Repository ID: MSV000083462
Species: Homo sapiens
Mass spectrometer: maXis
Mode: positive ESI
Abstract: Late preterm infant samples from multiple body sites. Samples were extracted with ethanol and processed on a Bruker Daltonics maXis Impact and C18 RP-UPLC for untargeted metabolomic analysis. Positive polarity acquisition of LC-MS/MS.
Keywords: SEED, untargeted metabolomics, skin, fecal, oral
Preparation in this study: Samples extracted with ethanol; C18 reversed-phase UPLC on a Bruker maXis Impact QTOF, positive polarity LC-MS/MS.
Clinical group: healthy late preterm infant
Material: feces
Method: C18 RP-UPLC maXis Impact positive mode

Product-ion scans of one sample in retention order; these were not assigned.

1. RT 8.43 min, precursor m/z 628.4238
85.1036: 2
89.0617: 5
125.0015: 1
133.0883: 8
144.0803: 4
166.0949: 2
169.0302: 1
177.1155: 5
188.1078: 1
210.1208: 1
221.1423: 2
333.1976: 2
377.2244: 3
421.2487: 1
455.1769: 1
471.3379: 1
489.3533: 1
499.2005: 1
515.3668: 1
533.3789: 2
543.2280: 1
577.4017: 2
603.4225: 1
624.8914: 1
625.4092: 2
628.4227: 100

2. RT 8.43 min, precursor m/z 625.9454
85.1037: 6
89.0619: 26
117.0922: 5
133.0884: 43
134.0918: 4
144.0806: 18
166.0934: 7
177.1163: 25
184.0790: 5
188.1079: 7
221.1421: 9
289.1685: 4
333.1918: 8
375.2037: 4
377.2245: 9
421.2455: 7
455.1692: 4
499.2065: 4
540.0181: 7
541.0219: 8
613.3516: 4
622.0426: 26
622.4257: 8
623.0448: 100
623.4313: 5
624.0491: 20
624.3915: 19

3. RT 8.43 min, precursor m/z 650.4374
89.0621: 5
133.0884: 6
144.0805: 2
166.0923: 2
177.1160: 4
333.1952: 2
337.1113: 100
338.1148: 18
577.4050: 2
621.4326: 2
647.4844: 15
648.3836: 2
648.4869: 7
650.4368: 60

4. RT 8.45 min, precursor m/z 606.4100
85.1037: 2
89.0620: 7
125.0029: 2
133.0882: 8
144.0792: 4
166.0936: 3
169.0287: 2
177.1161: 5
221.1423: 2
289.1686: 1
323.0923: 1
333.1964: 2
367.1163: 1
377.2218: 3
411.1464: 2
427.3089: 1
445.3228: 2
455.1768: 1
489.3464: 2
515.3621: 1
533.3771: 2
559.3942: 2
577.4086: 2
603.4579: 18
603.8976: 1
604.4612: 8
606.4105: 100

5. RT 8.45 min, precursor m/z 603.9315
85.1040: 21
89.0619: 68
102.0687: 16
117.0928: 24
125.0022: 21
133.0881: 100
144.0799: 47
166.0946: 30
169.0288: 15
177.1152: 76
188.1057: 19
221.1420: 25
333.1959: 20
365.1448: 17
377.2229: 18
411.3724: 14
421.2538: 13
455.1687: 12
499.2085: 15
601.3251: 27
602.3303: 15
602.3766: 31

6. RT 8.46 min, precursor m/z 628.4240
85.1040: 3
89.0621: 7
125.0016: 3
133.0892: 9
144.0808: 4
151.0185: 2
166.0944: 4
169.0295: 2
177.1162: 5
188.1068: 2
221.1440: 2
333.1952: 3
367.1169: 3
377.2205: 3
411.1467: 3
445.3203: 3
455.1750: 3
471.3405: 2
489.3490: 3
499.2047: 2
515.3666: 3
533.3777: 5
543.2289: 2
577.4042: 3
621.4283: 4
625.4108: 2
626.3820: 2
628.4233: 100

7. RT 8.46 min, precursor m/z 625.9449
85.1039: 5
89.0617: 13
125.0028: 4
133.0886: 26
144.0796: 6
151.0184: 3
166.0929: 5
169.0281: 4
177.1156: 10
221.1438: 4
309.2871: 3
333.1961: 4
358.2717: 3
377.2247: 4
411.1487: 4
455.1717: 3
477.9992: 4
478.9999: 4
489.3511: 3
533.3790: 4
540.0154: 8
541.0207: 8
622.0441: 32
622.4294: 11
623.0455: 100
623.4391: 6
624.0472: 24
624.3843: 3

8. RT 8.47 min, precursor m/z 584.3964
85.1036: 2
89.0624: 6
125.0022: 2
133.0884: 9
144.0800: 4
166.0940: 2
169.0308: 2
177.1155: 7
221.1420: 2
289.1660: 1
323.0923: 1
333.1956: 2
367.1165: 1
377.2219: 2
401.2966: 2
411.1467: 2
421.2517: 1
445.3219: 3
455.1753: 2
471.3366: 2
489.3528: 3
499.2028: 2
533.3779: 3
559.3936: 2
577.4044: 2
581.3846: 2
581.8868: 2
584.3959: 100

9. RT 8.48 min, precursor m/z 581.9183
85.1037: 28
89.0619: 58
125.0018: 13
133.0882: 100
144.0797: 35
166.0938: 25
177.1155: 57
188.1070: 12
221.1443: 19
333.1932: 22
367.1200: 10
377.2213: 20
411.1454: 13
421.2509: 13
437.2441: 11
455.1720: 11
463.2599: 10
489.3552: 12
499.2017: 18
533.3760: 10
577.4069: 12
578.4020: 10
579.4014: 12
580.3610: 35

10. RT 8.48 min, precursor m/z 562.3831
85.1033: 2
89.0625: 7
101.0609: 2
125.0015: 1
133.0886: 9
144.0807: 3
166.0928: 3
177.1161: 5
188.1077: 1
207.1410: 5
221.1425: 2
323.0942: 1
333.1950: 2
367.1176: 3
375.2080: 1
377.2232: 2
411.1475: 1
421.2492: 1
445.3253: 3
455.1741: 2
471.3404: 1
489.3504: 3
499.2005: 1
533.3793: 2
543.2316: 1
559.4276: 16
560.4327: 7
562.3823: 100

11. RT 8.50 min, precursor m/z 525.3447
80.0577: 1
85.1040: 1
89.0623: 4
97.1046: 1
103.0410: 10
124.0823: 1
131.0726: 1
133.0892: 4
147.0694: 2
151.0730: 2
154.0876: 1
173.0841: 2
177.1147: 3
235.1239: 3
289.1673: 1
333.1937: 3
341.3130: 1
377.2217: 3
421.2559: 2
496.3473: 2
496.8422: 2
525.3442: 100

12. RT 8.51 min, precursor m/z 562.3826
85.1049: 2
89.0625: 7
101.0616: 4
125.0028: 3
133.0888: 9
144.0800: 5
165.0930: 5
166.0931: 4
177.1154: 4
207.1054: 3
207.1404: 14
251.1304: 4
267.1606: 4
323.0932: 2
367.1175: 4
401.2962: 3
411.1472: 5
411.3674: 4
445.3219: 5
455.1770: 3
471.3398: 3
489.3448: 3
533.3777: 3
559.3876: 4
559.4304: 10
560.4036: 2
560.4340: 4
562.3813: 100

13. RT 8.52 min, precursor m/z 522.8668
85.1040: 16
89.0626: 32
97.1046: 13
102.0700: 10
103.0410: 88
125.0025: 22
131.0733: 10
133.0884: 61
147.0704: 19
151.0703: 21
173.0854: 12
175.1004: 13
177.1133: 15
289.1662: 13
333.1976: 15
367.1223: 10
377.2213: 15
401.2971: 21
445.3250: 13
471.3362: 15
489.3541: 14
515.3704: 11
519.3610: 10
519.8547: 22
520.3326: 100
520.8360: 61
521.3344: 26

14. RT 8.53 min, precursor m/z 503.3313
85.1030: 2
89.0628: 4
103.0417: 8
125.0009: 2
131.0733: 2
133.0882: 5
144.0794: 3
147.0673: 3
151.0710: 2
155.1033: 2
163.1024: 2
166.0938: 3
177.1147: 2
309.2831: 2
333.1949: 3
377.2206: 2
419.2363: 2
421.2452: 4
457.3176: 2
495.2458: 2
500.3949: 4
501.3828: 7
503.3308: 100

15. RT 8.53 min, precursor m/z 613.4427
85.1033: 1
89.0608: 1
125.0026: 1
133.0878: 1
169.0289: 1
177.1162: 1
309.2846: 1
310.2889: 1
311.2920: 1
317.1817: 1
459.2762: 1
599.4417: 1
610.3606: 1
611.2936: 1
611.4197: 18
611.7925: 1
611.9188: 10
613.4421: 100

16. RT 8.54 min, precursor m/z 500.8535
87.0477: 13
89.0625: 33
103.0411: 43
125.0018: 13
125.1005: 25
133.0880: 20
147.0708: 11
163.0984: 13
169.0283: 15
177.0347: 13
243.0479: 26
245.1445: 12
271.1088: 12
309.2863: 100
313.2839: 15
373.1819: 59
401.2899: 12
429.2449: 53
445.3227: 17
498.3219: 46
498.3770: 39
498.8146: 18
499.3170: 13

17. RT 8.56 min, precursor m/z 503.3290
89.0606: 4
103.0406: 6
125.0979: 4
133.0878: 4
147.1187: 2
149.0587: 2
177.0323: 4
177.1160: 2
186.9801: 5
189.1187: 2
227.1320: 4
243.0453: 14
244.0510: 2
271.1128: 8
299.1065: 5
309.2851: 33
310.2881: 8
313.2867: 3
314.2791: 2
317.1165: 4
329.1914: 2
373.1835: 37
374.1824: 6
429.2473: 19
430.2490: 7
500.3831: 3
501.3756: 7
503.3263: 100

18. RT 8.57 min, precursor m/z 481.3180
109.1016: 51
155.0129: 74
161.0518: 49
333.1915: 42
478.3481: 82
479.3494: 100

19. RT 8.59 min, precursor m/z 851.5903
103.0413: 2
133.0883: 1
149.0617: 1
191.0976: 1
847.6230: 1
848.6279: 1
849.5392: 1
849.5844: 1
851.5885: 100

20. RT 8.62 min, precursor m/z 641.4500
85.1044: 1
117.0934: 2
133.0880: 2
149.0625: 2
157.1264: 1
175.1333: 1
186.1279: 1
187.0380: 1
231.0712: 1
233.1811: 1
255.1642: 1
313.2022: 2
325.2062: 8
326.2127: 2
331.2112: 1
337.1118: 5
338.1148: 1
389.2614: 2
447.3004: 3
448.3089: 1
505.3430: 2
563.3881: 2
621.4317: 1
637.9053: 1
638.4372: 1
639.4211: 1
639.4605: 1
641.4493: 100

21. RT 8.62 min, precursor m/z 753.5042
89.0609: 1
133.0875: 1
279.0649: 2
295.2281: 1
323.0937: 7
337.1072: 1
339.2573: 2
357.2692: 4
358.2726: 1
367.1223: 4
383.2884: 1
401.2965: 11
402.3005: 2
419.2244: 1
437.2368: 1
445.3246: 4
446.3266: 1
463.2564: 1
481.2647: 1
507.2751: 2
570.4861: 2
571.4885: 1
588.4954: 1
665.4478: 1
733.5410: 1
751.4904: 2
751.5396: 2
753.5054: 100

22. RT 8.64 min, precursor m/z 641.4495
99.0819: 1
117.0934: 2
133.0892: 1
141.1665: 1
149.0641: 3
157.1242: 1
169.0295: 1
175.1367: 1
177.1171: 1
233.1797: 1
313.2052: 2
325.2055: 9
326.2093: 2
331.2127: 1
337.1111: 8
338.1104: 1
371.2468: 1
389.2597: 2
447.3010: 2
505.3449: 2
563.3869: 2
621.4321: 2
637.9047: 2
638.4124: 2
638.9444: 1
639.4074: 1
639.4473: 2
641.4496: 100

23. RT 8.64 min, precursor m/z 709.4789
89.0636: 1
279.0670: 4
295.2314: 3
313.2400: 1
323.0938: 9
324.0938: 1
339.2650: 1
357.2672: 8
358.2720: 2
365.1430: 25
366.1492: 4
367.1176: 1
367.1485: 1
375.1994: 1
401.2981: 11
402.2956: 2
419.2274: 1
437.2343: 2
445.3210: 3
463.2481: 1
481.2690: 2
621.4163: 1
706.4008: 5
706.4590: 1
707.4182: 3
707.5077: 2
707.9333: 1
709.4794: 100

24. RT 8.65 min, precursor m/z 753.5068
89.0616: 1
133.0876: 2
279.0648: 3
295.2296: 2
323.0917: 7
337.1181: 1
339.2576: 2
340.2608: 1
357.2686: 3
367.1206: 3
383.2893: 1
393.2035: 1
401.2954: 9
402.2962: 2
419.2285: 1
437.2338: 1
445.3231: 5
446.3383: 1
463.2572: 1
481.2635: 1
489.3350: 1
570.4764: 1
665.4462: 1
733.5202: 1
749.5539: 1
750.5590: 2
751.5076: 1
753.5062: 100

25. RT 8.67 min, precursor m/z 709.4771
133.0870: 1
146.9856: 1
279.0665: 4
295.2289: 2
313.2397: 1
323.0915: 7
337.1099: 1
339.2589: 2
357.2692: 11
358.2758: 1
365.1437: 26
366.1472: 4
367.1206: 1
393.2094: 2
401.2963: 8
402.2975: 2
419.2256: 2
437.2363: 3
445.3212: 1
463.2533: 1
689.5031: 1
706.4038: 2
706.4670: 1
706.5325: 2
707.4216: 3
707.5060: 3
707.9376: 1
709.4782: 100

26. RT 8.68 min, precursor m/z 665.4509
89.0609: 1
146.9852: 2
189.1145: 1
279.0679: 6
295.2314: 3
313.2438: 6
314.2448: 1
323.0923: 3
325.2067: 5
339.2615: 2
349.1886: 1
357.2690: 16
358.2697: 5
365.1429: 6
366.1420: 2
375.1975: 2
393.2125: 2
401.2977: 6
402.2996: 1
419.2289: 2
420.2337: 1
437.2429: 3
438.2402: 1
525.2965: 1
663.4028: 4
663.4636: 3
663.9150: 1
665.4510: 100

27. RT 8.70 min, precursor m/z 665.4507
146.9844: 2
151.1030: 1
235.0375: 2
255.1823: 1
279.0658: 7
295.2323: 4
313.2397: 6
323.0936: 3
325.2054: 4
337.1152: 1
349.1892: 1
357.2692: 17
358.2737: 3
365.1428: 5
375.2023: 1
393.2084: 3
401.2958: 3
402.3001: 1
419.2260: 3
437.2384: 5
463.2569: 1
481.2706: 1
662.4277: 1
662.5002: 4
663.4007: 2
663.4823: 5
663.9075: 1
665.4495: 100

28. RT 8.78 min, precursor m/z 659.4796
99.0844: 23
115.0763: 12
117.0934: 100
125.0019: 16
133.0883: 15
157.1079: 13
157.1259: 19
175.1368: 63
186.1279: 15
233.1790: 42
255.1617: 13
313.2041: 24
331.2141: 16
371.2421: 16
389.2556: 37
390.2603: 13
447.2995: 54
487.3348: 12
503.3293: 12
505.3465: 32
506.3465: 12
563.3896: 35
621.4324: 27
643.4588: 32
644.4869: 12
656.4684: 23
657.4308: 15
657.5004: 22

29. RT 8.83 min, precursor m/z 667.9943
115.0774: 4
117.0935: 22
157.1072: 9
175.1365: 13
186.1285: 6
215.1492: 4
233.1799: 8
278.9944: 5
279.0651: 6
313.2054: 4
313.2393: 8
325.2044: 6
331.2148: 6
357.2687: 19
358.2766: 4
365.1441: 10
389.2612: 12
393.2105: 6
401.2930: 4
407.2143: 4
419.2242: 4
447.2995: 14
448.3054: 4
505.3439: 11
563.3917: 8
621.4329: 8
665.4513: 100
666.4526: 38

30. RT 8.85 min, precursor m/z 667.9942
99.0822: 5
115.0768: 5
117.0934: 14
146.9847: 5
157.1067: 6
175.1376: 8
186.1263: 4
233.1787: 7
278.9928: 3
279.0631: 6
313.2078: 6
313.2401: 11
325.2037: 6
331.2193: 7
357.2685: 18
365.1439: 9
389.2591: 11
393.2074: 6
401.2985: 4
407.2122: 6
437.2378: 6
447.3030: 11
505.3456: 9
563.3889: 11
621.4319: 6
664.4691: 4
665.4496: 100
666.4542: 38

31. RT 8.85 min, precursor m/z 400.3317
83.0878: 3
87.0281: 6
97.1034: 3
105.0373: 4
115.0240: 7
133.0370: 3
268.3057: 100
269.2736: 4
269.3092: 12
270.3143: 4
320.3387: 4
322.3531: 6
326.3094: 3
366.3382: 3
397.3361: 3
400.3271: 16

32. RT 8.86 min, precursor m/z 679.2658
337.1116: 50
338.1143: 11
365.1430: 100
366.1465: 26
367.1517: 4

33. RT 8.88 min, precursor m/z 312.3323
88.0781: 10
105.0354: 23
149.0626: 49
150.0673: 2
310.3136: 3
312.3324: 100

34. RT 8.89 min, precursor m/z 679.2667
337.1117: 41
338.1140: 11
365.1432: 100
366.1466: 20
367.1464: 3
677.4642: 3

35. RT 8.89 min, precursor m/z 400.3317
97.1025: 5
268.3057: 100
269.3069: 19
322.3517: 10
384.3355: 4

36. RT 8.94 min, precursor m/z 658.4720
81.0352: 7
87.0463: 8
89.0616: 8
97.0673: 7
99.0828: 10
115.0772: 100
117.0925: 18
133.0895: 14
157.1265: 11
173.1204: 10
253.1434: 7
305.0660: 9
311.1847: 15
329.1981: 15
369.2314: 11
387.2453: 39
389.2571: 8
445.2860: 25
447.2991: 10
503.3235: 25
561.3655: 16
563.3903: 8
621.4343: 10
643.4645: 16
655.4475: 89
655.9478: 47
656.4542: 35
656.9354: 11

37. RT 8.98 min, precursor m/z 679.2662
108.0884: 3
117.0939: 4
175.1353: 4
337.1108: 45
338.1147: 11
365.1425: 100
366.1465: 21
367.1464: 3

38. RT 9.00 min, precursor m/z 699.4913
99.0823: 2
115.0770: 1
117.0932: 4
125.0017: 1
157.1069: 2
175.1355: 4
184.0760: 35
185.0795: 1
186.1253: 2
215.1468: 1
233.1782: 2
255.1583: 1
311.3022: 2
313.2019: 2
331.2161: 1
371.2478: 1
387.2464: 1
389.2577: 3
447.3002: 4
505.3442: 3
506.3520: 1
563.3844: 2
621.4340: 3
679.4731: 1
680.4762: 1
696.4678: 1
697.4929: 1
699.4910: 100

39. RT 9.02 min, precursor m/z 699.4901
99.0819: 1
115.0783: 1
117.0928: 5
125.0019: 1
157.1041: 1
175.1346: 3
184.0761: 17
186.1279: 2
215.1468: 1
233.1779: 2
291.2243: 1
313.2042: 2
331.2152: 2
371.2404: 1
389.2574: 3
390.2600: 1
429.2907: 1
447.3000: 3
448.3024: 1
505.3434: 3
563.3868: 2
564.3880: 1
621.4283: 2
622.4291: 1
679.4703: 2
696.4791: 1
697.4916: 1
699.4906: 100

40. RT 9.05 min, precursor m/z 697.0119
99.0822: 14
115.0771: 30
117.0931: 87
157.1075: 29
157.1224: 28
175.1355: 73
186.1270: 48
215.1483: 19
233.1772: 32
255.1634: 14
313.2018: 24
331.2107: 20
389.2607: 73
390.2609: 15
429.2949: 12
447.2999: 57
448.3002: 21
505.3481: 68
506.3540: 14
563.3838: 50
564.3895: 21
621.4276: 41
622.4390: 17
679.4726: 33
680.4781: 28
693.4681: 100
694.4683: 96
695.4810: 46

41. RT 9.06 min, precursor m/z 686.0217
87.0472: 14
99.0812: 20
108.0885: 17
115.0770: 53
117.0927: 100
157.1241: 38
173.1212: 12
175.1357: 59
186.1268: 11
227.1313: 14
233.1784: 53
255.1629: 13
313.2036: 32
331.2143: 21
389.2571: 61
390.2617: 21
429.2896: 14
445.2846: 16
447.3001: 75
448.3019: 17
503.3269: 12
505.3435: 64
506.3520: 15
563.3855: 45
619.4129: 11
621.4307: 45
622.4337: 15
679.4704: 41

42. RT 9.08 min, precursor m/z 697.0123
81.0332: 17
99.0816: 25
108.0872: 19
115.0776: 96
117.0934: 100
157.1058: 39
175.1355: 80
186.1274: 36
233.1776: 36
313.2040: 40
331.2138: 36
371.2522: 25
387.2426: 25
389.2557: 51
390.2597: 19
445.2857: 28
447.2988: 87
448.3085: 29
505.3463: 66
563.3858: 64
564.3882: 18
621.4299: 44
679.4657: 44
680.4849: 22
693.4616: 45
694.4697: 55
695.4270: 18
695.4945: 28

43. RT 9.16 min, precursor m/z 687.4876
87.0467: 5
97.0661: 3
99.0821: 3
115.0768: 24
116.0803: 4
117.0912: 9
133.0871: 4
157.1274: 3
173.1212: 5
175.1342: 3
289.2075: 3
311.1834: 4
387.2455: 8
445.2827: 7
503.3244: 4
559.3562: 3
619.4198: 4
661.4676: 5
661.9658: 4
677.4546: 3
679.4679: 3
683.9207: 4
684.3437: 4
684.4648: 100
684.9642: 76
685.4677: 51
685.8481: 3
685.9672: 11

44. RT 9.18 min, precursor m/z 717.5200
99.0822: 19
108.0892: 14
115.0771: 34
117.0926: 100
133.0880: 20
157.1092: 22
157.1226: 22
175.1360: 79
186.1246: 21
233.1785: 40
255.1612: 15
313.2012: 20
331.2144: 15
371.2473: 15
389.2550: 54
429.2877: 14
447.2983: 64
448.3009: 15
505.3422: 49
506.3465: 16
554.4882: 12
563.3828: 43
619.4146: 12
621.4257: 44
622.4335: 17
679.4713: 24
715.4946: 13
715.5452: 13

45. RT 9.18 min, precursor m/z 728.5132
99.0826: 1
117.0926: 4
157.1071: 2
175.1355: 4
184.0756: 4
186.1273: 2
233.1759: 2
313.2021: 2
331.2148: 1
371.2441: 1
389.2548: 2
390.2622: 1
447.3011: 5
505.3426: 3
506.3439: 1
563.3849: 4
564.3983: 1
621.4236: 2
679.4752: 2
724.4860: 2
724.9800: 11
725.4883: 12
725.8438: 6
725.9833: 4
726.1809: 6
726.5012: 3
726.8386: 1
728.5124: 100

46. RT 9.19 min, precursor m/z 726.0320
99.0820: 9
115.0775: 6
117.0922: 25
157.1072: 10
157.1236: 10
175.1356: 19
184.0750: 8
186.1269: 12
215.1483: 6
233.1774: 13
244.1706: 5
313.2025: 9
331.2216: 5
357.2720: 4
371.2457: 9
389.2568: 17
390.2609: 5
447.3000: 18
505.3411: 15
563.3841: 14
621.3385: 7
621.4307: 17
622.4374: 5
679.4801: 12
680.4753: 5
723.4088: 12
723.4879: 50
724.4796: 100

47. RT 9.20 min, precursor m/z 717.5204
87.0451: 11
99.0820: 21
108.0870: 16
115.0770: 24
117.0926: 100
157.1068: 27
157.1251: 26
175.1354: 71
186.1250: 19
233.1777: 46
255.1609: 11
291.2209: 16
313.2050: 19
331.2132: 26
371.2467: 16
389.2555: 64
429.2930: 12
438.2964: 11
447.2986: 72
448.3033: 17
505.3418: 66
506.3441: 14
563.3848: 48
564.3906: 14
621.4280: 40
622.4308: 11
679.4692: 42
680.4728: 14

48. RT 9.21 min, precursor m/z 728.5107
115.0767: 1
117.0931: 4
157.1055: 2
157.1235: 2
175.1357: 3
184.0771: 2
186.1283: 2
233.1763: 2
313.2057: 1
331.2116: 1
389.2566: 4
447.2996: 4
448.3029: 1
505.3432: 3
506.3456: 1
563.3853: 3
564.3890: 1
621.4301: 3
622.4291: 1
679.4709: 2
724.9825: 4
725.4966: 6
725.8443: 4
725.9918: 1
726.1786: 3
726.5110: 2
726.8448: 1
728.5113: 100

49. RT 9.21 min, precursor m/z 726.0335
99.0822: 12
115.0773: 11
117.0925: 46
157.1070: 24
175.1350: 46
184.0766: 13
186.1274: 32
215.1504: 11
233.1774: 27
291.2202: 9
313.2037: 19
331.2134: 22
371.2459: 10
389.2557: 35
447.2998: 45
448.3055: 11
505.3412: 45
506.3462: 11
563.3839: 32
564.3923: 12
621.4279: 34
622.4319: 12
679.4718: 32
680.4742: 12
723.4074: 26
723.4885: 48
724.4128: 16
724.4809: 100

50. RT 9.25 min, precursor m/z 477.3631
476.4171: 3
477.2481: 2
477.3618: 100

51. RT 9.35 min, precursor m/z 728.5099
115.0751: 4
117.0925: 7
140.0723: 3
156.1030: 5
174.1139: 3
175.1358: 3
184.0763: 36
387.2392: 3
389.2531: 4
447.2966: 3
505.3414: 4
550.4900: 6
551.4977: 3
552.4718: 3
563.3796: 3
568.5027: 28
569.5044: 6
570.4852: 14
621.4262: 3
725.4129: 6
725.5117: 56
725.8428: 54
726.1792: 51
726.4316: 3
726.5082: 25
726.8478: 8
726.9956: 9
728.5098: 100
